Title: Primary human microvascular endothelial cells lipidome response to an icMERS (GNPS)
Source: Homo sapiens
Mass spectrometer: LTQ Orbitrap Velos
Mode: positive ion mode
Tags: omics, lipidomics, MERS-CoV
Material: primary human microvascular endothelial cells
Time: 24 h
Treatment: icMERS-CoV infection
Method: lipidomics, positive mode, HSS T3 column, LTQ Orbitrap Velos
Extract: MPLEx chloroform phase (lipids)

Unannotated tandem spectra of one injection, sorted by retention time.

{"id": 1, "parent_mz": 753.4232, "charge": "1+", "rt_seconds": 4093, "peak_mz": [697.611, 696.640, 379.384, 641.541, 735.720, 736.420], "ab": [1000, 257, 119, 80, 52, 41]}

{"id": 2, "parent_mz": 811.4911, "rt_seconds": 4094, "peak_mz": [436.467, 435.498, 418.465, 417.480, 437.417, 340.013, 793.596, 419.439, 794.494, 792.833, 341.027, 342.010], "ab": [1000, 563, 550, 301, 291, 192, 166, 157, 92, 84, 62, 54]}

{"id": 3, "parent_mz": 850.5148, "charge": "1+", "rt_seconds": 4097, "peak_mz": [832.881, 794.757, 184.037, 833.856, 549.536, 577.516, 815.897, 495.491, 832.067, 576.712, 661.763, 791.816, 633.715, 815.276, 807.664, 787.881, 605.487, 563.577], "ab": [1000, 665, 609, 598, 594, 500, 486, 391, 342, 311, 263, 173, 167, 165, 159, 156, 142, 134]}

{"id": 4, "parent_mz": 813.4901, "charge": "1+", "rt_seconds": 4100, "peak_mz": [795.870, 184.036, 437.465, 796.615, 436.490, 794.952, 777.964, 342.102, 343.159, 628.670, 474.291, 420.518, 545.711, 339.381, 249.242, 477.473, 753.918, 755.731], "ab": [1000, 745, 723, 368, 344, 183, 147, 118, 87, 81, 72, 64, 62, 51, 49, 48, 44, 43]}

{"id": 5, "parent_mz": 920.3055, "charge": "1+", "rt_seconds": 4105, "peak_mz": [221.084, 225.042, 149.044, 281.050, 299.061, 239.094, 184.073, 207.032, 295.102, 147.065, 355.069, 369.121, 209.011, 167.055], "ab": [1000, 641, 456, 401, 301, 297, 250, 238, 196, 149, 112, 66, 63, 50]}

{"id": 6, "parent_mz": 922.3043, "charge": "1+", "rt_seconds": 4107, "peak_mz": [221.084, 225.042, 184.073, 149.044, 281.050, 207.032, 239.094, 299.061, 222.085, 319.224, 639.493, 223.080, 147.065, 282.051, 226.042, 283.048, 227.039, 300.060], "ab": [1000, 782, 725, 676, 429, 342, 327, 250, 210, 190, 188, 171, 170, 138, 137, 129, 123, 88]}

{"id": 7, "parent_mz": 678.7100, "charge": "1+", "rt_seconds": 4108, "peak_mz": [661.833, 662.805, 660.847], "ab": [1000, 970, 829]}

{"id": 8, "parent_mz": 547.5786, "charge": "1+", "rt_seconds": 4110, "peak_mz": [547.583, 109.101, 123.116, 151.148, 95.085, 97.101, 111.116, 165.163, 99.080, 125.132, 141.127, 169.158, 193.195, 253.252, 207.210, 183.174, 211.206, 179.179], "ab": [1000, 875, 811, 624, 538, 434, 410, 305, 208, 169, 165, 133, 120, 114, 102, 99, 94, 86]}

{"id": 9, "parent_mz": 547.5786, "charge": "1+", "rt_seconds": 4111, "peak_mz": [529.581, 530.515, 474.434, 151.120, 463.458, 193.164, 393.418, 123.117, 421.428, 435.490, 407.488, 379.434, 477.460, 295.308, 449.486, 165.151, 337.369, 137.102], "ab": [1000, 368, 264, 235, 161, 150, 138, 132, 130, 123, 120, 118, 102, 92, 90, 88, 88, 86]}

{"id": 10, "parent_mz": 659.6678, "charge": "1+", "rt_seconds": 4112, "peak_mz": [641.748, 623.714, 407.464, 365.369, 601.695, 323.311, 421.419, 351.338, 477.520, 435.467, 281.254, 603.768, 449.447, 491.508, 575.620, 267.269, 613.746, 309.263], "ab": [1000, 99, 90, 80, 77, 76, 75, 74, 71, 69, 67, 67, 67, 67, 65, 62, 62, 62]}

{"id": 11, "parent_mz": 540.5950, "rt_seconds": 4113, "peak_mz": [540.597, 521.584, 297.334, 283.318, 522.587, 296.330, 282.315, 232.169], "ab": [1000, 65, 30, 27, 20, 19, 18, 16]}

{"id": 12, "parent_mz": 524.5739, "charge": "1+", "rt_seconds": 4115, "peak_mz": [506.697, 507.679, 268.324], "ab": [1000, 522, 306]}

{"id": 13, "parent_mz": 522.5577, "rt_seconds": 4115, "peak_mz": [522.644, 521.909], "ab": [1000, 185]}

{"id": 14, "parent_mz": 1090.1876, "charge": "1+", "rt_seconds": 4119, "peak_mz": [552.606, 538.590, 553.610, 539.593, 296.331], "ab": [1000, 980, 223, 171, 66]}

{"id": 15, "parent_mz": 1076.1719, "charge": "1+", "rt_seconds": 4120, "peak_mz": [553.610, 525.579, 524.576, 552.607, 296.331, 297.334, 554.613, 268.300, 526.583, 535.599, 269.303, 507.569, 506.566, 534.597, 300.326], "ab": [1000, 927, 836, 796, 401, 201, 164, 154, 135, 66, 63, 61, 56, 52, 45]}

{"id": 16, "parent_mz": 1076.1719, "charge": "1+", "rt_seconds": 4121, "peak_mz": [552.729, 553.568, 524.702, 525.566], "ab": [1000, 971, 896, 800]}

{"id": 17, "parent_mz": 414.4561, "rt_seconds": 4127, "peak_mz": [358.420, 357.516, 356.513], "ab": [1000, 879, 107]}

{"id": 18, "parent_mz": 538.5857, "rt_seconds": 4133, "peak_mz": [520.718, 521.681], "ab": [1000, 272]}

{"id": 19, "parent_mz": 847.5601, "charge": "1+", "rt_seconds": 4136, "peak_mz": [491.533, 473.513, 662.694, 322.009, 830.677, 829.931, 184.088, 829.141], "ab": [1000, 565, 140, 136, 112, 83, 63, 53]}

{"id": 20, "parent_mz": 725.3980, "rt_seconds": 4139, "peak_mz": [707.720, 706.752, 351.332, 708.500, 364.271, 339.987, 365.234, 333.411, 362.308, 669.662, 690.712, 361.281, 667.723, 689.832, 627.629, 662.833, 665.675], "ab": [1000, 688, 636, 483, 224, 176, 167, 145, 112, 107, 98, 85, 77, 64, 60, 43, 42]}

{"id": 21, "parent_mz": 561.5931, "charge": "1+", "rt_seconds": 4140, "peak_mz": [543.597, 435.492, 421.449, 505.524, 477.578, 393.411, 379.410, 165.152, 407.436, 449.520, 151.109, 365.429, 463.494, 351.385, 323.330, 309.365, 123.083, 137.145], "ab": [1000, 161, 159, 158, 156, 154, 153, 150, 137, 132, 132, 125, 124, 117, 113, 111, 107, 101]}

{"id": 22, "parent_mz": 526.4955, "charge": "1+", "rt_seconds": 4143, "peak_mz": [526.575, 525.893], "ab": [1000, 158]}

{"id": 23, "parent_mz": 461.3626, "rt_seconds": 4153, "peak_mz": [149.023], "ab": [1000]}

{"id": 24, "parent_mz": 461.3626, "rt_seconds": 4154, "peak_mz": [289.088, 141.111, 303.169, 155.075, 99.099, 85.081, 307.189, 321.235, 443.375, 149.102, 113.070, 405.298], "ab": [1000, 857, 779, 582, 490, 431, 429, 384, 293, 101, 87, 46]}

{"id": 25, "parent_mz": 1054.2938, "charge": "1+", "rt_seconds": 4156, "peak_mz": [221.084, 281.050, 355.069, 149.044, 299.061, 341.017, 225.042, 356.069, 359.029, 415.036, 285.009, 342.019, 282.050, 239.095, 222.085, 147.065, 266.999, 207.032], "ab": [1000, 961, 956, 731, 640, 547, 509, 440, 396, 312, 302, 284, 279, 276, 237, 234, 224, 211]}

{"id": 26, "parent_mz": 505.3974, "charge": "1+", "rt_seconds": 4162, "peak_mz": [487.436, 488.429, 151.190, 137.127, 403.463, 123.123, 109.081, 125.119, 265.281, 393.445, 469.484, 337.420, 253.217], "ab": [1000, 108, 107, 93, 81, 72, 63, 61, 56, 49, 48, 46, 42]}

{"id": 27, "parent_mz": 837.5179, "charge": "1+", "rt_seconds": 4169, "peak_mz": [463.479, 445.494, 820.461, 340.035], "ab": [1000, 553, 184, 139]}

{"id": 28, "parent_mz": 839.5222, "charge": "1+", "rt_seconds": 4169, "peak_mz": [465.493, 463.440, 464.525, 445.464, 447.460, 446.509, 822.645, 822.027, 821.265, 792.574, 339.998, 762.534, 342.068, 654.613, 340.993, 820.255], "ab": [1000, 985, 620, 595, 540, 361, 307, 238, 163, 155, 139, 125, 118, 103, 97, 53]}

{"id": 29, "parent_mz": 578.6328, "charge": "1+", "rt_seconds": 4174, "peak_mz": [560.612, 294.315, 324.362, 561.616, 322.346, 296.330, 200.201], "ab": [1000, 763, 746, 375, 274, 240, 189]}

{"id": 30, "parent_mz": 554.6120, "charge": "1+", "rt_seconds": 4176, "peak_mz": [554.613, 297.334, 296.331, 535.600, 536.604, 298.337, 301.329, 300.325], "ab": [1000, 325, 247, 182, 56, 44, 34, 31]}

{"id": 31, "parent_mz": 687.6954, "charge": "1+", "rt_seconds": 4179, "peak_mz": [669.740, 603.645, 519.534, 505.501, 547.592, 449.432, 651.725, 421.432, 561.582, 491.584, 477.481, 533.540, 463.457, 435.436, 393.349, 407.417, 589.652, 351.339], "ab": [1000, 112, 107, 106, 98, 95, 94, 91, 90, 89, 88, 88, 86, 82, 79, 72, 72, 66]}

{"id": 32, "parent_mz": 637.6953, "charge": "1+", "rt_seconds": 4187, "peak_mz": [637.700, 591.625, 259.205, 300.325, 301.327, 581.236, 619.710, 567.630, 95.085, 356.382, 353.393, 352.393, 190.913, 620.668, 324.364, 458.712, 101.977, 584.482], "ab": [1000, 146, 93, 45, 35, 25, 19, 14, 13, 11, 11, 9, 8, 8, 8, 8, 8, 7]}

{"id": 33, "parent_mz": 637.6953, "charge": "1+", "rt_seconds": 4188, "peak_mz": [620.686, 591.688, 619.721, 259.223, 581.249, 590.646, 300.307, 301.314, 602.714, 562.603, 544.692, 260.260, 573.680, 356.428, 567.615, 618.849, 357.433], "ab": [1000, 746, 451, 388, 186, 121, 110, 80, 78, 70, 69, 62, 60, 56, 49, 46, 46]}

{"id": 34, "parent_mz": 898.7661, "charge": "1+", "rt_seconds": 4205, "peak_mz": [551.492, 881.787, 467.373, 722.664, 465.369, 600.524, 711.538, 601.531, 880.866, 721.625, 439.349, 483.378, 437.361, 523.477, 599.559, 864.792, 579.522, 756.592], "ab": [1000, 869, 590, 363, 345, 263, 254, 239, 173, 153, 152, 144, 124, 122, 105, 104, 104, 99]}

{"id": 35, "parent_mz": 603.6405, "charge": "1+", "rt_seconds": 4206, "peak_mz": [603.648, 585.658, 586.622, 505.541, 547.695, 435.481, 477.447, 449.489, 421.457, 165.162, 491.526, 379.448, 519.522, 533.596, 463.486, 265.268, 365.379, 407.455], "ab": [1000, 992, 208, 146, 144, 141, 137, 137, 125, 125, 113, 109, 106, 103, 102, 97, 92, 89]}

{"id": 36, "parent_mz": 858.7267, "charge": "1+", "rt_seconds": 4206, "peak_mz": [184.063, 840.987, 841.936, 565.616, 840.058, 537.552], "ab": [1000, 199, 184, 54, 49, 42]}

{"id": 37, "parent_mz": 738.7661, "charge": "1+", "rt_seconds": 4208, "peak_mz": [720.872, 703.827, 673.844, 685.790, 721.798, 675.805, 655.863, 720.151, 682.663, 631.844, 680.892, 439.457, 650.917, 378.364, 667.869, 521.664, 613.763, 689.804], "ab": [1000, 532, 425, 391, 330, 312, 240, 222, 221, 214, 191, 177, 176, 157, 131, 130, 118, 116]}

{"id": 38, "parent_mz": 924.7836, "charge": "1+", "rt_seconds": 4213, "peak_mz": [467.435, 577.622, 509.443, 737.780, 748.749, 593.597, 765.798, 493.485, 491.427, 439.416, 605.572, 747.763, 549.552, 766.792, 537.483, 495.456, 521.529, 890.787], "ab": [1000, 834, 610, 560, 474, 445, 443, 385, 265, 224, 213, 203, 182, 178, 175, 174, 150, 150]}

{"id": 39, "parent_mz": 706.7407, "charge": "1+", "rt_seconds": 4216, "peak_mz": [671.760, 706.748, 689.833, 688.941, 653.774], "ab": [1000, 947, 298, 160, 139]}

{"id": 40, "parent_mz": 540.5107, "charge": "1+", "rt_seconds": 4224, "peak_mz": [493.669, 492.693], "ab": [1000, 319]}

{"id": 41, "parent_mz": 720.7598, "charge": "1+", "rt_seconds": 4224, "peak_mz": [184.073, 720.766], "ab": [1000, 292]}

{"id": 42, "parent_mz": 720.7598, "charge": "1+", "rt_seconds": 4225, "peak_mz": [703.758, 702.947, 685.713, 184.054, 702.038, 684.701, 667.693, 283.233, 367.373], "ab": [1000, 381, 296, 86, 55, 45, 43, 42, 41]}

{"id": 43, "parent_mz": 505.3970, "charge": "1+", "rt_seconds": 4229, "peak_mz": [487.469, 151.163, 123.102, 109.140, 488.453, 125.141, 337.349, 447.452, 267.305, 417.309, 470.108, 127.054, 167.190, 253.204, 291.255, 421.432, 221.230, 268.231], "ab": [1000, 228, 138, 126, 114, 105, 84, 70, 70, 68, 63, 61, 60, 54, 52, 52, 48, 47]}

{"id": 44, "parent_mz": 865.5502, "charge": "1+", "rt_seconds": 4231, "peak_mz": [491.518, 473.492, 339.950, 848.490, 847.786], "ab": [1000, 675, 137, 100, 67]}

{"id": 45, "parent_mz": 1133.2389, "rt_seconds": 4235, "peak_mz": [580.804, 552.786, 581.573, 553.608], "ab": [1000, 958, 599, 488]}

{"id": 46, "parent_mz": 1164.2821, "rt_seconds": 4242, "peak_mz": [582.748, 583.687, 581.801, 584.666, 580.779], "ab": [1000, 630, 629, 172, 165]}

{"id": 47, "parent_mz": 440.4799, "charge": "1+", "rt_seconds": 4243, "peak_mz": [300.308, 356.421, 286.302, 370.458, 384.416, 282.353], "ab": [1000, 466, 159, 82, 77, 50]}

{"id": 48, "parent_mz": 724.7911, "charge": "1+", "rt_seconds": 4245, "peak_mz": [706.782, 689.731, 688.756, 707.749, 364.258, 669.583], "ab": [1000, 209, 102, 96, 81, 67]}

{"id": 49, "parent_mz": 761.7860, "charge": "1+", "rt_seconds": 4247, "peak_mz": [184.073, 185.076], "ab": [1000, 129]}

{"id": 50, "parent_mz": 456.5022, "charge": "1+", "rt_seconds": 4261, "peak_mz": [301.328, 302.332, 300.325], "ab": [1000, 871, 262]}

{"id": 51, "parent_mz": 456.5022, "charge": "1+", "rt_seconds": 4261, "peak_mz": [301.414, 302.366, 300.449], "ab": [1000, 901, 257]}

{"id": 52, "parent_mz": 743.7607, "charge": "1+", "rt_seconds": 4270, "peak_mz": [725.817, 707.802, 323.377, 365.342, 687.841, 407.477, 435.455, 337.366, 697.919, 309.274, 491.459, 463.503, 477.573, 351.308, 449.432, 267.274, 533.586, 393.356], "ab": [1000, 88, 85, 83, 82, 82, 68, 64, 64, 64, 62, 61, 61, 59, 59, 58, 58, 58]}

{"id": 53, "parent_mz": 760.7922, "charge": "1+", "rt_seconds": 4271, "peak_mz": [743.866, 184.059, 742.833, 725.970, 704.837, 724.924], "ab": [1000, 645, 435, 167, 121, 47]}

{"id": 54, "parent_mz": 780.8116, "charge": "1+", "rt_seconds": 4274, "peak_mz": [762.781, 745.726, 763.762, 717.760, 392.395, 509.559, 715.815, 727.902, 697.849, 761.764, 639.630, 692.816, 709.786, 729.849, 689.876, 673.759, 420.399, 724.708], "ab": [1000, 711, 578, 269, 267, 244, 244, 236, 182, 171, 153, 147, 145, 113, 111, 102, 92, 86]}

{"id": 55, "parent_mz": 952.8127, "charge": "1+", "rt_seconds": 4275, "peak_mz": [935.904, 652.637, 653.621, 934.905, 605.611, 604.628, 603.618, 602.616, 651.656, 655.654, 654.668, 917.912, 629.600], "ab": [1000, 302, 279, 277, 168, 152, 136, 93, 89, 61, 58, 53, 45]}

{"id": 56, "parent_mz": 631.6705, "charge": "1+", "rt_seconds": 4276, "peak_mz": [613.753, 477.544, 421.488, 547.703, 463.529, 491.568, 435.500, 519.664, 505.617, 449.485, 379.413, 193.188, 561.671, 393.421, 407.493, 365.446, 612.911, 165.191], "ab": [1000, 120, 115, 114, 112, 106, 105, 99, 97, 94, 87, 84, 82, 81, 80, 72, 65, 64]}

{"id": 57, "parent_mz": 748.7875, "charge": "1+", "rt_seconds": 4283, "peak_mz": [713.838, 731.853, 695.833, 730.950], "ab": [1000, 247, 108, 92]}

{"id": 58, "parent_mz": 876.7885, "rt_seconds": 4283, "peak_mz": [577.531, 576.625, 859.867, 605.577, 604.632, 575.675, 603.651, 602.657, 579.546, 578.524, 858.925, 549.589, 841.856], "ab": [1000, 913, 543, 538, 430, 268, 240, 111, 110, 102, 42, 41, 40]}

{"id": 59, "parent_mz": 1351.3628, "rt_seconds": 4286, "peak_mz": [429.067, 355.054, 503.167, 430.042, 341.087, 356.101, 504.124, 281.008, 341.983, 1351.369, 1334.285, 324.917, 1333.321, 282.087, 359.004, 578.136, 295.066, 1318.307], "ab": [1000, 995, 530, 446, 438, 369, 237, 222, 129, 127, 125, 122, 117, 83, 77, 68, 67, 55]}

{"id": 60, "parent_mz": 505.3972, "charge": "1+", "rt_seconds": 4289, "peak_mz": [487.497, 488.777, 137.165, 123.071, 295.337, 417.088, 407.501, 235.206, 335.319, 309.311, 193.219, 361.432, 111.056, 253.281, 449.551, 435.389, 445.248, 217.218], "ab": [1000, 140, 84, 80, 80, 79, 76, 71, 63, 63, 62, 61, 60, 60, 58, 55, 51, 49]}

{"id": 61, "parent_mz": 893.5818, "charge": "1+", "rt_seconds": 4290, "peak_mz": [519.534, 501.518, 875.887, 339.956, 580.689, 874.861, 876.725, 837.808], "ab": [1000, 683, 410, 123, 102, 93, 88, 48]}

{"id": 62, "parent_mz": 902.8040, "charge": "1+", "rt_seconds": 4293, "peak_mz": [603.621, 602.652, 885.929, 604.641, 605.610, 601.673, 885.139, 867.910, 631.631], "ab": [1000, 906, 857, 399, 382, 272, 156, 121, 46]}

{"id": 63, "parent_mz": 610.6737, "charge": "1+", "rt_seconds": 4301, "peak_mz": [592.274, 353.912, 297.918, 591.536, 296.824, 352.738], "ab": [1000, 162, 90, 86, 46, 44]}

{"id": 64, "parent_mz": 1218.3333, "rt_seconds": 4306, "peak_mz": [609.714, 609.038, 610.456], "ab": [1000, 719, 430]}

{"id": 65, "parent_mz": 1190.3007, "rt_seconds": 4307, "peak_mz": [609.747, 581.728, 610.665, 608.843, 580.819, 582.664], "ab": [1000, 908, 537, 474, 458, 445]}

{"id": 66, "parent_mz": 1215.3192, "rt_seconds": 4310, "peak_mz": [608.700, 606.689, 609.692, 607.715], "ab": [1000, 908, 856, 818]}

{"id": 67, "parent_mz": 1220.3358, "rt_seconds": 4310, "peak_mz": [610.763, 611.726, 609.773, 612.717, 608.790], "ab": [1000, 672, 650, 177, 163]}

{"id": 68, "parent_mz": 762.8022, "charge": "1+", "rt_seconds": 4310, "peak_mz": [184.073, 185.076], "ab": [1000, 97]}

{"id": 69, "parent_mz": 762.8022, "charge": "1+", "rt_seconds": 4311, "peak_mz": [745.754, 727.778, 744.712, 184.049, 709.790, 577.544, 409.382, 269.293, 353.322, 325.369], "ab": [1000, 393, 321, 100, 67, 54, 48, 42, 42, 40]}

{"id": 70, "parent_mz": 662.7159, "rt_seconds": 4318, "peak_mz": [607.450, 645.745, 644.734, 340.370, 356.407, 551.318, 627.662, 284.312, 606.466, 626.779, 354.301, 337.117], "ab": [1000, 542, 497, 257, 247, 220, 84, 68, 67, 55, 47, 42]}

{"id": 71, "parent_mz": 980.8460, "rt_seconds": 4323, "peak_mz": [963.924, 681.671, 680.690, 632.673, 633.678, 653.654, 631.669, 652.679, 630.698, 655.658, 945.913, 679.687, 654.667, 629.662], "ab": [1000, 146, 113, 86, 85, 79, 77, 64, 60, 56, 54, 48, 45, 41]}

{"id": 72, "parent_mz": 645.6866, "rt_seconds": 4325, "peak_mz": [627.702, 351.228, 477.563, 618.740, 589.653, 561.532, 165.105, 435.420, 463.513, 533.677, 337.362, 491.449, 449.469, 309.353, 421.451, 519.633, 379.444, 575.674], "ab": [1000, 108, 106, 105, 103, 98, 97, 97, 96, 95, 95, 92, 89, 89, 89, 88, 87, 83]}

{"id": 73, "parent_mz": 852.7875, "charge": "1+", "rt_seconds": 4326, "peak_mz": [579.548, 578.601, 553.551, 552.570, 551.590, 577.611, 835.842, 607.628, 550.578, 606.636, 580.574, 524.563, 581.561], "ab": [1000, 832, 634, 615, 284, 223, 164, 111, 102, 66, 51, 43, 42]}

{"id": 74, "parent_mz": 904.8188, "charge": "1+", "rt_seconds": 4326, "peak_mz": [605.544, 604.630, 603.705, 887.867, 887.040], "ab": [1000, 923, 311, 310, 42]}
